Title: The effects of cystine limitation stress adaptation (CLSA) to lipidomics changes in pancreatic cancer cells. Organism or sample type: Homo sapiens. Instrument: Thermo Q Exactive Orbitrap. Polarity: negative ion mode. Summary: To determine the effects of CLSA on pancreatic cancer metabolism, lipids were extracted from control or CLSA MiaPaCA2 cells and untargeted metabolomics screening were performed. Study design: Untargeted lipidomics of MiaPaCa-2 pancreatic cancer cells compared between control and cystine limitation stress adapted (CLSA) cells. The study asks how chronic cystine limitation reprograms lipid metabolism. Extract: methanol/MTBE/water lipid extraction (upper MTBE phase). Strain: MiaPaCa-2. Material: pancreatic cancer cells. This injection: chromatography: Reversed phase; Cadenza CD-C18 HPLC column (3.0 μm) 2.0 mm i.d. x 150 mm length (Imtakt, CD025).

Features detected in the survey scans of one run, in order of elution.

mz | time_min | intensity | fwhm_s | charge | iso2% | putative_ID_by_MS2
755.4698 | 17.46 | 7.1e5 | 19 | - | - |
857.5246 | 17.51 | 3.2e7 | 11 | 1 | 16 |
833.5225 | 17.51 | 2.7e7 | 11 | 1 | 15 | PI 34:2, C43H79O13P [M-H]-
909.5551 | 17.51 | 4.5e6 | 11 | 1 | 17 | PI 40:6, C49H83O13P [M-H]-
685.2613 | 17.51 | 3.4e6 | 11 | - | - |
838.5686 | 17.51 | 1.9e6 | 13 | 1 | - |
736.5174 | 17.56 | 7.6e6 | 10 | 1 | - |
807.5074 | 17.56 | 5.7e6 | 15 | 1 | - | PI 32:1, C41H77O13P [M-H]-
812.5497 | 17.56 | 1.3e6 | 10 | 1 | - |
762.5381 | 17.59 | 8.9e6 | 12 | 1 | 11 |
720.4417 | 17.59 | 8.0e5 | 19 | 1 | - |
733.5535 | 17.63 | 1.2e7 | 9 | 1 | 10 |
788.5504 | 17.63 | 8.4e6 | 12 | 1 | 14 |
706.4701 | 17.63 | 9.2e5 | 9 | 1 | - |
782.5018 | 17.63 | 8.5e5 | 9 | - | - | C42H74NO10P [M-H]-
758.5031 | 17.66 | 3.6e6 | 13 | 1 | - |
754.5081 | 17.66 | 2.9e6 | 11 | 1 | - |
736.4927 | 17.66 | 2.9e6 | 9 | 1 | - | PE 36:5, C41H72NO8P [M-H]-
231.9319 | 17.66 | 2.4e6 | 21 | - | - |
249.9784 | 17.66 | 7.5e5 | 18 | - | - |
732.4854 | 17.71 | 4.4e6 | 13 | 1 | 9 |
780.5234 | 17.71 | 1.4e6 | 13 | 1 | - |
708.5226 | 17.71 | 1.3e6 | 13 | 1 | - |
745.5069 | 17.77 | 1.7e6 | 13 | 1 | - |
690.4754 | 17.77 | 1.2e6 | 8 | - | - |
769.5079 | 17.77 | 8.3e5 | 12 | 1 | - | C42H75O10P [M-H]-
902.5966 | 17.77 | 6.8e5 | 14 | 1 | - |
876.5818 | 17.81 | 2.5e7 | 14 | 1 | 17 | C49H83NO10P-
859.5402 | 17.81 | 6.5e6 | 14 | 1 | 15 | C45H81O13P [M-H]-
693.4749 | 17.81 | 4.3e6 | 11 | 1 | - |
944.5699 | 17.81 | 6.6e5 | 11 | - | - |
719.4914 | 17.85 | 2.6e6 | 14 | 1 | 11 |
850.5667 | 17.90 | 3.7e7 | 17 | 1 | - |
814.5654 | 17.90 | 3.4e6 | 15 | 1 | 12 |
750.5126 | 17.90 | 1.8e6 | 9 | - | - |
918.5518 | 17.90 | 7.8e5 | 14 | 1 | - |
790.5569 | 17.90 | 6.1e5 | 12 | 1 | - |
658.4475 | 17.95 | 5.6e6 | 12 | 1 | - |
738.5109 | 17.95 | 1.6e6 | 24 | 1 | 16 |
774.5344 | 18.00 | 2.8e6 | 16 | 1 | - |
